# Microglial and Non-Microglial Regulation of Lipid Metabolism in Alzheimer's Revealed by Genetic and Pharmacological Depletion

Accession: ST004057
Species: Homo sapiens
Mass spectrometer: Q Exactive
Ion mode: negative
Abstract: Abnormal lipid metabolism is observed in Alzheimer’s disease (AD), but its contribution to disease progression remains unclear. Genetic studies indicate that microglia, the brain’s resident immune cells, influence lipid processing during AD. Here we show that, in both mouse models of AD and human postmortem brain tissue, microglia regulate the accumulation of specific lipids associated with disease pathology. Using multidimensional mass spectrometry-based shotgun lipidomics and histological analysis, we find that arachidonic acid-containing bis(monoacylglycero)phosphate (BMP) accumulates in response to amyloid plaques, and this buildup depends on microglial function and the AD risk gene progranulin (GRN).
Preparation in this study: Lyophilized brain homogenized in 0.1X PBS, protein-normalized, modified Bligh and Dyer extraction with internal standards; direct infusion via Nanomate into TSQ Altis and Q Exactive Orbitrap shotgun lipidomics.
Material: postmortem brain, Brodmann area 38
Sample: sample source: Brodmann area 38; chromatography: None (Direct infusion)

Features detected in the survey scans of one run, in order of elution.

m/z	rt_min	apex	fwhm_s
817.928	3.46	5.1e4	4
714.996	3.47	7.2e4	9
870.550	3.47	5.5e4	6
931.629	3.47	4.8e4	6
934.934	3.47	4.8e4	6
893.423	3.47	4.5e4	3
792.523	3.48	7.1e4	18
709.335	3.49	5.5e4	5
575.942	3.51	6.3e4	8
857.460	3.51	5.8e4	8
958.784	3.52	6.9e4	10
844.527	3.52	5.2e4	4
647.611	3.52	8.7e4	80
863.611	3.52	6.2e4	24
740.421	3.52	5.6e4	6
587.366	3.53	6.6e4	5
728.506	3.53	6.6e4	8
768.541	3.54	6.1e4	18
586.309	3.54	5.5e4	8
665.310	3.55	7.5e4	48
760.533	3.55	6.6e4	7
825.658	3.55	5.8e4	10
756.375	3.55	4.9e4	4
777.505	3.56	8.9e4	24
595.381	3.56	8.3e4	27
734.465	3.56	8.0e4	5
598.355	3.56	7.2e4	38
891.922	3.56	6.8e4	3
780.582	3.56	5.5e4	8
826.427	3.57	7.0e4	11
737.437	3.57	6.1e4	17
871.562	3.57	6.1e4	6
901.536	3.57	5.8e4	3
915.581	3.57	4.8e4	4
814.587	3.58	7.3e4	6
943.419	3.58	6.7e4	2
550.515	3.58	9.1e4	52
809.663	3.58	9.1e4	39
752.553	3.58	8.1e4	10
563.518	3.58	7.3e4	34
843.427	3.58	6.2e4	4
752.842	3.58	6.2e4	8
567.530	3.58	6.1e4	3
723.511	3.58	5.5e4	19
926.419	3.58	5.5e4	6
976.920	3.58	5.4e4	10
888.661	3.58	5.1e4	5
771.529	3.59	8.7e4	42
805.600	3.59	7.5e4	22
857.566	3.59	5.6e4	3
606.875	3.60	7.1e4	12
583.467	3.61	7.7e4	8
760.543	3.61	7.3e4	4
760.480	3.62	8.8e4	23
766.564	3.62	7.5e4	41
773.546	3.62	6.3e4	6
983.838	3.62	5.4e4	14
685.585	3.62	5.3e4	12
800.926	3.62	4.6e4	5
829.572	3.62	4.4e4	4
734.966	3.63	8.6e4	3
714.996	3.63	7.0e4	3
745.551	3.63	6.4e4	9
575.942	3.63	5.8e4	7
672.454	3.63	4.2e4	4
758.928	3.64	8.9e4	5
678.459	3.64	7.2e4	44
572.476	3.64	6.9e4	12
885.588	3.64	5.2e4	13
752.543	3.64	4.9e4	3
586.309	3.66	4.6e4	2
617.941	3.68	5.0e4	5
557.315	3.68	4.2e4	5
587.366	3.69	6.1e4	12
701.414	3.69	4.7e4	6
976.415	3.69	4.6e4	4
752.552	3.70	9.2e4	3
788.574	3.70	8.7e4	8
766.389	3.70	6.1e4	15
915.582	3.70	5.8e4	6
633.270	3.70	5.8e4	3
572.476	3.70	5.6e4	14
867.505	3.70	5.0e4	5
892.479	3.70	4.6e4	7
722.966	3.71	8.6e4	17
629.541	3.71	8.0e4	27
814.589	3.71	7.3e4	4
756.375	3.71	6.0e4	4
958.784	3.71	4.9e4	13
594.875	3.71	4.9e4	3
665.434	3.71	4.7e4	7
922.648	3.72	6.8e4	6
935.660	3.72	5.9e4	20
827.674	3.72	4.9e4	9
700.477	3.72	4.4e4	4
896.557	3.72	9.7e4	18
699.490	3.72	8.2e4	15
858.651	3.72	7.0e4	7
829.572	3.72	5.9e4	5
728.507	3.72	5.6e4	4
871.618	3.72	5.0e4	8
737.437	3.72	4.7e4	4
762.515	3.73	6.3e4	20
903.599	3.73	5.6e4	7
660.949	3.74	5.8e4	13
620.915	3.75	1.0e5	45
583.467	3.75	9.0e4	19
699.471	3.75	7.3e4	21
781.528	3.75	6.4e4	8
592.859	3.75	5.6e4	5
841.530	3.75	5.5e4	11
725.429	3.75	4.4e4	6
709.335	3.75	4.3e4	7
588.488	3.76	6.9e4	27
696.600	3.76	5.9e4	15
560.449	3.76	5.8e4	9
717.520	3.76	5.3e4	8
580.358	3.76	4.8e4	6
845.558	3.77	3.8e4	5
788.499	3.78	8.6e4	48
734.966	3.78	7.7e4	18
607.467	3.78	7.6e4	9
793.495	3.78	7.0e4	35
861.634	3.78	6.8e4	17
901.536	3.78	6.0e4	13
607.381	3.78	6.0e4	13
821.849	3.78	5.0e4	3
593.868	3.78	4.9e4	5
593.403	3.78	4.6e4	4
752.842	3.78	4.1e4	4
603.317	3.79	6.5e4	8
766.564	3.79	5.1e4	3
699.973	3.79	8.1e4	6
860.588	3.79	5.8e4	21
890.575	3.79	5.8e4	14
809.566	3.79	4.9e4	3
857.566	3.80	5.9e4	8
776.430	3.80	5.6e4	6
714.995	3.80	5.6e4	8
660.442	3.80	5.1e4	4
634.331	3.81	6.1e4	12
643.378	3.81	5.5e4	4
763.296	3.81	5.1e4	6
848.630	3.81	4.3e4	7
869.602	3.82	7.0e4	19
905.510	3.82	5.9e4	9
768.542	3.82	5.6e4	15
943.795	3.82	5.5e4	3
885.588	3.82	4.5e4	6
588.274	3.83	9.5e4	13
738.954	3.83	7.9e4	8
701.414	3.83	7.6e4	7
563.518	3.83	6.7e4	13
770.499	3.83	6.4e4	17
806.428	3.83	6.3e4	17
892.480	3.83	5.9e4	12
991.911	3.83	5.8e4	7
630.372	3.83	5.3e4	4
680.568	3.83	4.7e4	6
745.551	3.83	4.4e4	3
785.509	3.84	5.6e4	6
750.476	3.85	1.0e5	12
808.925	3.85	7.6e4	6
976.921	3.85	6.0e4	11
934.934	3.85	5.9e4	9
586.309	3.85	5.3e4	5
594.876	3.86	5.9e4	12
604.358	3.86	5.6e4	5
804.531	3.87	9.8e4	30
605.868	3.87	9.5e4	26
834.480	3.87	9.1e4	6
788.574	3.87	8.0e4	7
870.550	3.87	7.5e4	18
871.618	3.87	7.4e4	5
710.966	3.87	7.3e4	9
872.530	3.87	7.2e4	31
773.546	3.87	6.3e4	4
752.506	3.87	6.2e4	6
922.648	3.87	5.8e4	5
629.486	3.87	5.7e4	7
903.598	3.87	5.4e4	5
935.660	3.87	5.2e4	5
829.572	3.88	5.6e4	9
825.659	3.88	5.4e4	5
849.634	3.88	4.7e4	5
606.875	3.89	6.7e4	10
858.651	3.89	4.7e4	3
584.351	3.90	6.8e4	41
756.376	3.90	6.3e4	7
665.310	3.90	6.1e4	9
581.366	3.90	6.0e4	5
730.496	3.90	5.7e4	6
699.974	3.90	4.9e4	8
765.303	3.91	4.9e4	5
823.575	3.92	4.4e4	5
850.515	3.93	8.5e4	25
737.437	3.93	7.3e4	9
727.368	3.93	5.8e4	4
674.478	3.93	5.0e4	5
787.848	3.93	4.7e4	4
734.464	3.93	5.2e4	8
699.490	3.93	4.3e4	5
827.674	3.94	5.3e4	5
633.270	3.94	5.3e4	5
698.966	3.94	4.6e4	5
885.590	3.94	4.3e4	3
882.842	3.95	5.7e4	4
812.654	3.95	4.6e4	8
809.566	3.95	4.0e4	5
857.460	3.96	5.8e4	17
684.436	3.97	7.7e4	3
764.004	3.98	5.3e4	4
